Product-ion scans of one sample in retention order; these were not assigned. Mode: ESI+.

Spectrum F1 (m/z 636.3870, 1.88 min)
m/z (Th)	int
184.073	36
327.289	1
376.319	3
441.988	4
459.254	1
473.268	7
502.293	4
511.159	4
511.285	1
532.339	18
570.173	19
570.349	3
570.462	1
576.288	1
618.009	4
636.392	100

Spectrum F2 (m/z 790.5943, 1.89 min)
m/z (Th)	int
184.073	16
441.988	4
532.341	8
570.176	5
618.010	3
636.387	100
790.591	43

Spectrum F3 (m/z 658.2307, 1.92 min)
m/z (Th)	int
184.073	1
319.194	11
333.240	2
333.298	3
333.332	3
337.205	5
351.220	1
379.257	2
475.305	2
557.162	7
558.170	3
599.300	3
616.179	18
617.179	36
641.481	3
656.146	2
658.225	100

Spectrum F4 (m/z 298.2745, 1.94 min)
m/z (Th)	int
59.062	3
69.068	2
81.067	7
98.977	5
136.925	32
154.943	3
256.963	32
274.973	17
298.277	100

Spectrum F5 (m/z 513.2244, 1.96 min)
m/z (Th)	int
104.108	1
146.872	1
148.888	3
184.072	6
185.075	4
186.077	4
195.034	1
232.982	9
250.993	8
269.004	6
319.194	11
337.207	4
339.291	2
367.286	9
480.345	33
494.353	1
495.355	4
508.305	3
508.338	2
513.224	100

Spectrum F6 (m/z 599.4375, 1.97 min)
m/z (Th)	int
184.073	42
319.195	52
337.206	18
370.215	10
480.341	6
512.367	3
513.224	57
513.370	26
564.248	17
564.369	100
599.438	32

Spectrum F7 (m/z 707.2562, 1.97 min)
m/z (Th)	int
184.072	7
217.015	1
232.982	2
250.995	4
269.004	2
319.195	36
324.906	4
336.158	2
337.204	19
342.919	5
360.936	2
370.212	2
379.256	2
384.966	1
427.011	38
445.022	44
480.345	5
512.364	2
513.222	28
513.364	14
532.344	1
564.244	9
564.367	35
599.178	1
599.246	5
599.356	3
599.391	2
599.436	19
599.497	2
647.175	2
707.254	100

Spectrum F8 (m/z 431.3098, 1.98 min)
m/z (Th)	int
116.967	6
195.034	74
237.082	100
371.221	4
431.312	77

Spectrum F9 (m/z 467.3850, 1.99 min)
m/z (Th)	int
59.063	6
266.284	29
284.295	15
364.263	5
420.287	14
438.298	100
467.386	9

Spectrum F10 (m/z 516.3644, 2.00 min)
m/z (Th)	int
184.073	100
258.110	3
327.289	15
433.274	5
457.288	13
492.345	26
510.356	68
516.365	36

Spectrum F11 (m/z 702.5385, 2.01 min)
m/z (Th)	int
184.073	16
492.342	10
510.357	100
568.408	7
620.185	4
620.206	3
620.394	23
620.443	10
702.540	18

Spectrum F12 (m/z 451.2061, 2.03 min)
m/z (Th)	int
59.063	13
151.076	20
163.079	13
165.090	10
177.093	20
179.110	7
187.108	6
191.106	6
193.120	8
195.033	13
195.102	13
205.120	12
219.135	18
229.156	8
233.158	9
247.168	9
251.164	13
257.184	8
261.184	9
261.195	6
265.180	10
279.196	8
289.216	13
293.214	10
307.197	8
321.248	10
325.211	16
348.292	61
348.965	9
373.311	11
391.318	31
408.979	11
409.204	6
409.271	13
409.332	100
409.372	9

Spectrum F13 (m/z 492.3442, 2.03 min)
m/z (Th)	int
163.019	5
163.073	3
165.090	6
177.098	4
191.106	4
195.097	4
195.121	4
205.122	3
215.145	3
237.139	2
247.172	6
251.165	5
265.171	5
307.189	4
307.225	3
325.211	5
326.211	3
348.293	19
355.283	4
363.194	2
369.208	4
390.968	3
391.217	3
391.317	4
392.334	3
392.360	2
408.979	2
409.199	3
409.334	30
433.271	14
451.213	45
451.241	8
451.287	9
451.365	10
475.289	6
492.341	100

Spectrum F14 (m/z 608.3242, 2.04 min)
m/z (Th)	int
104.108	3
162.946	3
184.073	10
433.204	3
445.203	3
463.207	2
473.265	28
489.237	6
492.277	10
512.362	5
530.357	6
532.337	48
548.310	21
548.373	66
608.324	100

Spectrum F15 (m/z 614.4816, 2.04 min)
m/z (Th)	int
433.203	5
463.211	5
473.267	14
489.233	5
492.272	9
532.338	29
548.306	21
548.372	24
555.172	3
597.459	11
608.324	100
614.485	53

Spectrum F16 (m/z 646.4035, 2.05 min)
m/z (Th)	int
184.073	32
463.215	4
473.268	10
492.277	5
532.336	16
548.303	9
548.374	16
555.172	7
586.230	3
586.323	2
597.458	12
608.325	51
614.181	34
614.333	6
614.390	2
614.485	62
646.408	100

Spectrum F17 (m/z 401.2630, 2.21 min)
m/z (Th)	int
59.064	1
149.022	1
189.167	1
203.179	1
240.234	1
245.228	2
259.244	1
269.228	5
287.238	8
289.071	3
296.190	1
297.197	1
305.250	1
315.211	3
317.198	1
318.207	1
319.207	1
333.249	1
337.214	1
360.188	4
360.364	5
361.279	2
379.210	1
379.238	2
379.284	31
383.335	1
401.267	100

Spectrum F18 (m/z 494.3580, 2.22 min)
m/z (Th)	int
181.026	2
184.073	5
195.034	2
240.099	3
353.304	5
360.184	1
379.285	5
393.171	2
401.194	16
401.267	42
401.342	2
453.185	30
459.346	1
471.197	17
476.311	1
494.361	100

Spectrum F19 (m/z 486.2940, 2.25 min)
m/z (Th)	int
176.989	4
239.148	19
263.240	4
271.263	5
295.195	16
296.197	11
313.205	45
314.208	47
331.222	11
332.221	4
337.221	8
337.280	7
355.219	4
355.273	7
355.299	3
356.218	4
356.264	4
378.202	11
421.355	100
438.294	10
438.317	5
438.379	53
443.256	26
456.220	5
486.299	54

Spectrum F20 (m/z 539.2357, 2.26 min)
m/z (Th)	int
148.886	6
176.993	5
177.119	4
232.981	9
239.152	14
269.001	13
296.203	6
313.206	33
314.209	33
327.219	8
331.216	5
337.232	4
337.272	13
345.210	23
355.225	7
355.248	5
355.279	10
356.213	4
363.286	4
378.202	21
421.356	100
425.243	16
438.208	7
438.247	7
438.299	6
438.382	72
443.252	89
443.288	4
456.215	6
486.108	7
486.298	92
486.346	4
486.370	6
486.405	6
486.425	4
539.242	89

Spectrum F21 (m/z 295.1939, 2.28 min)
m/z (Th)	int
116.968	4
195.036	100
237.083	26
253.091	6
295.196	83

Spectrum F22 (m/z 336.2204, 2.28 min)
m/z (Th)	int
195.036	20
237.084	11
295.196	62
313.206	100
331.216	12

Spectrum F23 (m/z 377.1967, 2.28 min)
m/z (Th)	int
245.225	11
263.238	17
283.262	7
295.195	91
313.205	100
331.218	11
336.222	11
337.274	15
355.285	13
372.311	3
372.348	5
377.199	15

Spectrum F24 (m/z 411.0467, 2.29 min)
m/z (Th)	int
217.018	100
263.237	4
295.196	22
313.205	64
331.218	8
336.221	3
355.284	4
377.202	7
377.268	24
411.048	10

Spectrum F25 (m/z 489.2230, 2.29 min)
m/z (Th)	int
148.888	4
217.018	100
232.984	12
250.992	12
269.005	7
295.198	15
313.207	44
331.213	4
336.221	4
337.274	3
353.243	3
377.198	6
377.266	19
411.045	13
411.308	3
489.222	77

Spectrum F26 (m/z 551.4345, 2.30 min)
m/z (Th)	int
146.982	4
184.072	20
295.196	4
313.205	6
341.309	12
487.281	33
491.229	4
506.365	5
524.374	100
546.354	78
546.405	3
551.435	8

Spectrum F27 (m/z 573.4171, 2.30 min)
m/z (Th)	int
184.073	17
195.037	6
295.201	5
313.205	18
341.308	10
453.188	7
467.158	4
487.280	31
489.228	4
491.225	6
522.724	4
524.376	100
546.356	79
551.206	4
551.364	8
551.402	12
551.440	9
551.459	3
573.418	61

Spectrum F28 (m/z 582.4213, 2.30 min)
m/z (Th)	int
184.072	33
313.205	6
341.307	6
453.181	6
471.200	7
487.282	22
506.353	3
506.381	3
524.375	100
546.357	55
551.372	6
551.435	9
573.230	4
573.308	4
573.417	61
582.430	12

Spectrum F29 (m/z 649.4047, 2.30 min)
m/z (Th)	int
184.073	23
295.193	3
319.196	7
341.305	4
393.237	4
453.180	5
487.277	11
506.364	7
524.373	100
546.357	20
551.390	4
551.424	7
551.490	4
573.225	8
573.414	31
582.403	3
582.425	4
582.482	5
589.239	4
649.405	57

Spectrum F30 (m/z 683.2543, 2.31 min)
m/z (Th)	int
184.076	10
232.984	7
313.206	3
319.194	8
324.906	10
337.211	3
342.915	5
427.013	56
445.023	44
453.173	5
471.182	3
487.281	9
506.361	4
524.373	66
546.351	24
573.395	4
573.418	21
582.424	6
623.336	4
649.341	3
649.406	83
649.473	9
649.521	5
667.446	4
683.255	100

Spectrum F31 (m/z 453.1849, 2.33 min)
m/z (Th)	int
59.063	3
217.017	23
239.149	14
258.281	6
259.067	50
280.274	3
280.300	55
281.304	14
298.314	27
299.320	10
313.206	5
313.252	8
319.196	45
328.182	7
337.207	14
345.208	9
351.197	4
370.210	4
378.267	4
378.284	4
387.148	4
387.280	4
393.165	4
393.228	13
395.202	6
395.222	6
405.303	41
405.337	4
409.272	6
411.172	5
429.190	6
434.302	29
435.311	9
435.367	7
436.371	6
453.186	100

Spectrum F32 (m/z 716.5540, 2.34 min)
m/z (Th)	int
177.111	3
184.074	1
217.018	2
221.140	1
259.065	6
280.302	2
281.302	2
285.278	2
298.312	1
313.204	2
319.194	7
329.308	2
337.207	3
393.230	2
405.296	3
411.173	1
434.305	2
435.304	2
452.313	9
452.372	1
453.092	1
453.187	18
453.255	4
453.315	9
453.370	1
453.400	3
471.195	10
485.216	1
513.242	2
546.347	1
617.190	1
674.140	1
699.527	11
699.583	1
714.295	1
716.552	100

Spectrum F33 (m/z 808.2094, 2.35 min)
m/z (Th)	int
453.186	4
614.182	100
616.174	5
699.535	11
716.453	5
716.555	71
808.212	100

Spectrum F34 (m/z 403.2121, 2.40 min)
m/z (Th)	int
321.211	100
339.221	54
362.251	3
403.214	48

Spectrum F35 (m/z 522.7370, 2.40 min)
m/z (Th)	int
184.073	22
321.211	92
339.223	100
353.235	9
361.207	4
362.238	10
403.131	4
403.217	59
403.255	4
403.290	6
403.323	4
477.232	6

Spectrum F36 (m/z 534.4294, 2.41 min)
m/z (Th)	int
59.063	38
184.075	38
242.236	3
296.058	4
321.210	100
339.223	73
353.232	4
362.229	6
362.237	3
381.260	4
381.276	12
403.213	52
403.241	10
403.294	10
403.346	3
457.151	3
459.369	5
477.208	3
477.254	3
504.336	14
506.334	4
506.369	4
507.358	6
522.353	88
522.410	13
522.465	14
524.384	6
534.430	83

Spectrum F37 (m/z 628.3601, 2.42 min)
m/z (Th)	int
104.108	12
177.112	6
184.073	28
285.280	4
329.308	5
415.251	8
465.234	15
487.280	20
534.393	5
534.422	6
546.354	53
550.388	100
568.336	6
570.178	3
611.474	37
628.353	59

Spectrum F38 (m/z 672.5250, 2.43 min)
m/z (Th)	int
487.281	6
546.353	12
550.386	7
611.477	9
614.182	13
628.356	12
628.484	100
655.501	4
672.527	27

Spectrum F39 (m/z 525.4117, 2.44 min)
m/z (Th)	int
104.107	15
105.110	4
184.073	100
185.076	21
341.306	4
342.309	5
506.362	6
507.365	45
523.720	5

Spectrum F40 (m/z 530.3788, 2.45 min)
m/z (Th)	int
184.073	64
185.076	17
341.306	3
342.309	6
471.305	12
507.365	26
525.377	100
530.379	35

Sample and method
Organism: Rattus norvegicus
Preparation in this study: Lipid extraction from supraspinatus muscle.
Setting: right shoulder
Time: 30 days after surgery
Health: rotator cuff tear
Material: supraspinatus muscle
Study: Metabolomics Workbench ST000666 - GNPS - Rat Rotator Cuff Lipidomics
